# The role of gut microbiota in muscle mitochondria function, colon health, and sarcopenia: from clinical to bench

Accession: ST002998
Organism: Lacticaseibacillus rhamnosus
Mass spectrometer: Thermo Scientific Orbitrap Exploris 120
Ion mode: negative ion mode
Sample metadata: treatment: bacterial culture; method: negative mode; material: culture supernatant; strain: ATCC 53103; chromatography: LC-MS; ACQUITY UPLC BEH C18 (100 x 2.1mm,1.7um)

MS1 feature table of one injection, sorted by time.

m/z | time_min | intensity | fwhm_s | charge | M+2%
93.0 | 1.59 | 1.7e5 | 5 | - | -
321.1 | 1.59 | 1.6e5 | 13 | - | -
405.2 | 1.59 | 1.1e5 | 3 | - | -
435.2 | 1.59 | 1.0e5 | 3 | - | -
441.2 | 1.59 | 4.4e4 | 7 | - | -
212.1 | 1.61 | 1.2e6 | 7 | - | -
145.1 | 1.61 | 4.1e5 | 7 | - | -
155.0 | 1.61 | 3.4e5 | 29 | - | -
127.0 | 1.61 | 2.8e5 | 14 | - | -
247.0 | 1.61 | 2.6e5 | 5 | - | -
294.1 | 1.61 | 2.3e5 | 12 | - | -
431.2 | 1.61 | 1.7e5 | 4 | - | -
508.2 | 1.61 | 1.4e5 | 7 | - | -
484.2 | 1.61 | 1.3e5 | 5 | - | -
409.2 | 1.61 | 1.1e5 | 5 | - | -
390.1 | 1.61 | 9.0e4 | 11 | - | -
378.2 | 1.61 | 8.6e4 | 5 | - | -
450.2 | 1.62 | 2.1e5 | 5 | - | -
488.2 | 1.62 | 1.7e5 | 5 | - | -
160.1 | 1.62 | 9.7e4 | 7 | - | -
349.1 | 1.62 | 7.9e4 | 6 | - | -
364.1 | 1.62 | 6.8e4 | 8 | - | -
70.1 | 1.62 | 4.9e4 | 5 | - | -
259.1 | 1.63 | 7.8e5 | 5 | - | -
512.2 | 1.63 | 2.4e5 | 4 | - | -
225.1 | 1.63 | 1.9e5 | 11 | - | -
334.1 | 1.63 | 7.1e4 | 7 | - | -
447.2 | 1.63 | 6.3e4 | 7 | - | -
230.1 | 1.64 | 8.6e5 | 7 | - | -
151.1 | 1.64 | 7.7e5 | 5 | - | -
153.0 | 1.64 | 7.3e5 | 5 | - | -
329.1 | 1.64 | 6.5e5 | 6 | - | -
251.1 | 1.64 | 5.0e5 | 5 | - | -
362.1 | 1.64 | 1.8e5 | 4 | - | -
400.1 | 1.64 | 1.8e5 | 9 | - | -
368.1 | 1.64 | 1.6e5 | 11 | - | -
453.1 | 1.64 | 1.5e5 | 5 | - | -
288.1 | 1.65 | 1.4e6 | 6 | - | -
138.0 | 1.65 | 1.3e6 | 5 | 1 | -
273.1 | 1.65 | 9.0e5 | 11 | - | -
328.2 | 1.65 | 8.8e5 | 5 | - | -
269.1 | 1.65 | 6.0e5 | 9 | - | -
439.1 | 1.65 | 3.8e5 | 5 | - | -
377.1 | 1.65 | 2.6e5 | 7 | - | -
311.1 | 1.65 | 2.0e5 | 8 | - | -
209.0 | 1.65 | 1.3e5 | 15 | - | -
387.1 | 1.65 | 1.1e5 | 4 | - | -
953.5 | 1.65 | 1.1e5 | 4 | - | -
157.0 | 1.66 | 1.4e6 | 4 | - | -
289.1 | 1.66 | 6.7e5 | 5 | - | -
86.0 | 1.66 | 2.8e5 | 29 | - | -
94.0 | 1.66 | 2.2e5 | 6 | - | -
122.1 | 1.67 | 3.4e5 | 5 | - | -
150.1 | 1.67 | 2.2e5 | 9 | - | -
352.1 | 1.67 | 1.6e5 | 6 | - | -
214.1 | 1.68 | 1.1e6 | 6 | - | -
331.1 | 1.68 | 1.9e5 | 19 | - | -
178.0 | 1.69 | 1.1e6 | 5 | - | -
256.1 | 1.69 | 5.6e5 | 9 | - | -
355.1 | 1.69 | 8.9e4 | 6 | - | -
346.1 | 1.71 | 9.1e5 | 6 | - | -
313.1 | 1.71 | 8.7e5 | 6 | - | -
128.0 | 1.71 | 6.7e5 | 6 | - | -
224.0 | 1.71 | 6.5e5 | 5 | - | -
156.1 | 1.71 | 3.5e5 | 16 | - | -
428.1 | 1.71 | 3.1e5 | 5 | - | -
219.0 | 1.71 | 2.7e5 | 8 | - | -
323.1 | 1.71 | 2.2e5 | 6 | - | -
315.1 | 1.71 | 1.7e5 | 5 | - | -
504.2 | 1.71 | 9.9e4 | 4 | - | -
527.3 | 1.72 | 1.1e6 | 6 | 1 | 6
345.1 | 1.72 | 1.0e6 | 5 | - | -
395.2 | 1.72 | 6.6e5 | 4 | - | -
274.1 | 1.72 | 3.3e5 | 5 | - | -
467.1 | 1.72 | 2.7e5 | 7 | - | -
402.1 | 1.72 | 2.5e5 | 6 | - | -
79.0 | 1.72 | 1.7e5 | 4 | - | -
415.2 | 1.73 | 1.1e6 | 4 | 1 | 25
246.1 | 1.73 | 5.9e5 | 7 | - | -
337.1 | 1.73 | 4.7e5 | 5 | - | -
397.1 | 1.73 | 3.3e5 | 5 | - | -
154.0 | 1.74 | 1.5e6 | 9 | - | -
365.1 | 1.74 | 1.2e6 | 6 | - | -
385.1 | 1.74 | 1.1e6 | 6 | 1 | -
90.0 | 1.74 | 9.2e5 | 6 | - | -
443.1 | 1.74 | 8.4e5 | 9 | 1 | -
295.1 | 1.74 | 4.9e5 | 5 | - | -
448.1 | 1.74 | 3.8e5 | 6 | - | -
401.1 | 1.74 | 2.8e5 | 6 | - | -
223.1 | 1.74 | 2.5e5 | 7 | - | -
307.0 | 1.74 | 1.6e5 | 4 | - | -
521.2 | 1.74 | 1.1e5 | 4 | - | -
392.2 | 1.74 | 1.0e5 | 4 | - | -
165.1 | 1.75 | 4.0e5 | 14 | - | -
369.1 | 1.75 | 3.0e5 | 8 | - | -
268.1 | 1.75 | 2.5e5 | 15 | - | -
343.1 | 1.75 | 2.4e5 | 6 | - | -
487.1 | 1.75 | 2.2e5 | 6 | - | -
74.0 | 1.75 | 2.0e5 | 45 | - | -
396.1 | 1.75 | 1.6e5 | 9 | - | -
